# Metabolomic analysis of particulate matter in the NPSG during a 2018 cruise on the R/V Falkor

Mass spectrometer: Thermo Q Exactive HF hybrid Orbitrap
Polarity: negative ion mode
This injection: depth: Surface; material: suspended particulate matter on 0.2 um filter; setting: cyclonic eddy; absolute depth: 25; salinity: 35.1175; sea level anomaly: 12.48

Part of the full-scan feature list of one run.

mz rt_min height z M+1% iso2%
176.817 7.98 2.6e5 - - -
180.812 7.98 2.2e5 - - -
123.901 7.98 1.8e5 - - -
263.114 7.98 1.2e5 - - -
217.072 7.98 7.4e4 - - -
60.870 8.00 3.9e5 - - -
61.004 8.00 2.7e5 - - -
134.894 8.00 2.4e5 - - -
215.781 8.00 1.8e5 - - -
113.060 8.00 1.5e5 - - -
229.108 8.00 1.1e5 - - -
60.016 8.01 1.1e5 - - -
146.072 8.01 1.1e5 - - -
128.034 8.01 7.2e4 - - -
110.925 8.03 3.1e5 - - -
94.913 8.03 2.5e5 - - -
60.957 8.03 2.0e5 - - -
114.018 8.03 1.1e5 - - -
100.039 8.03 8.1e4 - - -
120.056 8.04 4.8e5 - - -
121.051 8.04 4.2e5 - - -
105.045 8.04 4.0e5 - - -
134.035 8.04 4.0e5 - - -
157.051 8.04 4.0e5 - - -
74.961 8.04 3.8e5 - - -
130.040 8.04 3.6e5 - - -
161.045 8.04 3.4e5 - - -
96.911 8.04 2.6e5 - - -
135.970 8.04 1.8e5 - - -
144.056 8.04 1.5e5 - - -
132.951 8.04 1.5e5 - - -
211.786 8.04 1.4e5 - - -
183.067 8.04 1.2e5 - - -
273.098 8.04 1.1e5 - - -
137.035 8.04 1.0e5 - - -
178.815 8.06 4.9e5 - - -
60.967 8.06 2.8e5 - - -
273.135 8.06 1.6e5 - - -
303.145 8.06 8.6e4 - - -
165.019 8.06 8.0e4 - - -
193.071 8.07 2.9e5 - - -
93.008 8.07 2.0e5 - - -
152.947 8.07 1.7e5 - - -
119.024 8.07 1.2e5 - - -
61.009 8.10 1.2e5 - - -
113.060 8.10 9.7e4 - - -
213.784 8.12 2.2e5 - - -
227.356 8.12 1.3e5 - - -
150.918 8.12 1.1e5 - - -
151.950 8.12 7.3e4 - - -
162.840 8.13 1.3e5 - - -
111.044 8.13 7.7e4 - - -
266.734 8.15 1.7e5 - - -
155.071 8.15 8.1e4 - - -
60.967 8.16 4.5e5 - - -
116.024 8.16 8.4e4 - - -
160.062 8.16 8.1e4 - - -
166.062 8.16 7.2e4 - - -
262.739 8.18 4.2e5 - - -
264.737 8.18 3.7e5 - - -
136.891 8.18 8.0e4 - - -
157.015 8.18 8.0e4 - - -
241.108 8.18 6.6e4 - - -
61.027 8.19 1.8e5 - - -
119.034 8.19 1.5e5 - - -
171.831 8.19 1.4e5 - - -
291.145 8.19 1.0e5 - - -
96.953 8.19 1.0e5 - - -
358.856 8.19 1.0e5 - - -
136.877 8.21 5.0e5 - - -
138.874 8.21 4.8e5 - - -
140.872 8.21 1.7e5 - - -
76.958 8.21 1.6e5 - - -
154.875 8.21 1.3e5 - - -
260.741 8.21 1.2e5 - - -
60.870 8.22 3.5e5 - - -
150.950 8.22 2.5e5 - - -
156.872 8.22 1.4e5 - - -
227.355 8.22 1.1e5 - - -
374.869 8.22 1.1e5 - - -
208.934 8.24 3.4e5 - - -
222.784 8.24 3.3e5 - - -
131.035 8.24 2.9e5 - - -
99.019 8.24 9.7e4 - - -
127.050 8.24 9.3e4 - - -
376.867 8.24 7.7e4 - - -
152.915 8.24 7.0e4 - - -
134.864 8.25 5.8e5 - - -
136.862 8.25 2.6e5 - - -
167.836 8.25 2.3e5 - - -
229.048 8.25 9.5e4 - - -
171.138 8.25 9.0e4 - - -
61.004 8.25 8.9e4 - - -
216.791 8.27 5.6e5 1 15 -
169.833 8.27 2.8e5 - - -
113.060 8.27 7.3e4 - - -
110.933 8.27 7.0e4 - - -
152.883 8.28 7.9e4 - - -
156.911 8.30 9.0e4 - - -
60.979 8.30 8.3e4 - - -
60.983 8.31 5.7e5 - - -
101.023 8.31 8.2e4 - - -
237.124 8.33 8.7e4 - - -
212.940 8.33 8.6e4 - - -
83.049 8.33 8.3e4 - - -
178.833 8.34 4.4e5 - - -
131.035 8.34 2.8e5 - - -
148.051 8.34 2.8e5 - - -
171.067 8.34 2.6e5 - - -
136.051 8.34 2.5e5 - - -
163.062 8.34 1.9e5 - - -
93.008 8.34 1.3e5 - - -
90.009 8.34 1.0e5 - - -
146.071 8.34 1.0e5 - - -
160.051 8.34 9.8e4 - - -
137.940 8.34 8.2e4 - - -
128.034 8.34 7.9e4 - - -
123.019 8.34 7.4e4 - - -
316.707 8.34 6.4e4 - - -
268.762 8.36 2.2e5 - - -
208.843 8.36 1.9e5 - - -
125.035 8.36 1.2e5 - - -
61.010 8.36 1.0e5 - - -
114.019 8.36 9.5e4 - - -
312.712 8.36 8.3e4 - - -
169.917 8.36 7.5e4 - - -
155.070 8.36 6.8e4 - - -
119.024 8.36 6.3e4 - - -
60.974 8.37 9.3e4 - - -
314.709 8.37 9.0e4 - - -
185.154 8.37 7.2e4 - - -
61.017 8.39 4.1e5 - - -
60.870 8.39 3.3e5 - - -
133.051 8.39 2.7e5 - - -
314.906 8.39 1.8e5 - - -
66.009 8.39 1.3e5 - - -
116.024 8.39 1.1e5 - - -
168.884 8.39 1.1e5 - - -
108.019 8.39 1.1e5 - - -
198.078 8.39 1.1e5 - - -
335.172 8.39 6.1e4 - - -
270.759 8.41 2.7e5 1 18 55
187.883 8.41 9.7e4 - - -
284.768 8.41 9.3e4 - - -
207.846 8.41 7.8e4 - - -
144.056 8.42 1.1e5 - - -
266.765 8.42 1.0e5 - - -
146.035 8.42 8.9e4 - - -
226.809 8.44 4.4e5 - - -
93.960 8.44 2.2e5 - - -
108.936 8.44 1.9e5 - - -
170.833 8.44 6.3e4 - - -
336.899 8.45 9.5e4 - - -
224.812 8.47 5.3e5 - - -
312.909 8.47 4.6e5 - - -
204.848 8.47 1.8e5 - - -
212.940 8.47 7.2e4 - - -
60.975 8.47 6.5e4 - - -
94.956 8.48 5.8e5 - - -
186.882 8.48 2.9e5 - - -
222.815 8.48 2.8e5 - - -
206.846 8.48 2.7e5 - - -
228.806 8.48 2.4e5 - - -
210.931 8.48 1.6e5 - - -
227.810 8.48 1.0e5 - - -
332.916 8.50 1.5e5 - - -
170.881 8.50 1.4e5 - - -
212.862 8.50 1.4e5 - - -
61.036 8.50 1.2e5 - - -
61.027 8.50 1.1e5 - - -
329.923 8.50 8.8e4 - - -
151.950 8.50 7.5e4 - - -
210.840 8.50 7.4e4 - - -
107.035 8.51 6.4e5 - - -
92.024 8.51 3.6e5 - - -
120.056 8.51 2.8e5 - - -
170.913 8.51 2.5e5 - - -
68.013 8.51 2.4e5 - - -
157.051 8.51 2.2e5 - - -
133.051 8.51 2.2e5 - - -
163.062 8.51 2.0e5 - - -
313.909 8.51 1.4e5 - - -
225.813 8.51 1.3e5 - - -
111.019 8.51 1.2e5 - - -
60.957 8.51 1.1e5 - - -
125.035 8.51 1.1e5 - - -
95.024 8.51 1.0e5 - - -
276.932 8.51 9.9e4 - - -
150.886 8.51 9.8e4 - - -
223.816 8.51 9.2e4 - - -
328.718 8.51 9.2e4 - - -
116.024 8.51 8.6e4 - - -
186.850 8.51 7.9e4 - - -
121.028 8.51 7.7e4 - - -
96.008 8.51 6.4e4 - - -
257.103 8.51 6.3e4 - - -
190.877 8.53 1.9e5 - - -
155.001 8.53 1.4e5 - - -
311.912 8.53 1.4e5 - - -
216.856 8.53 8.7e4 - - -
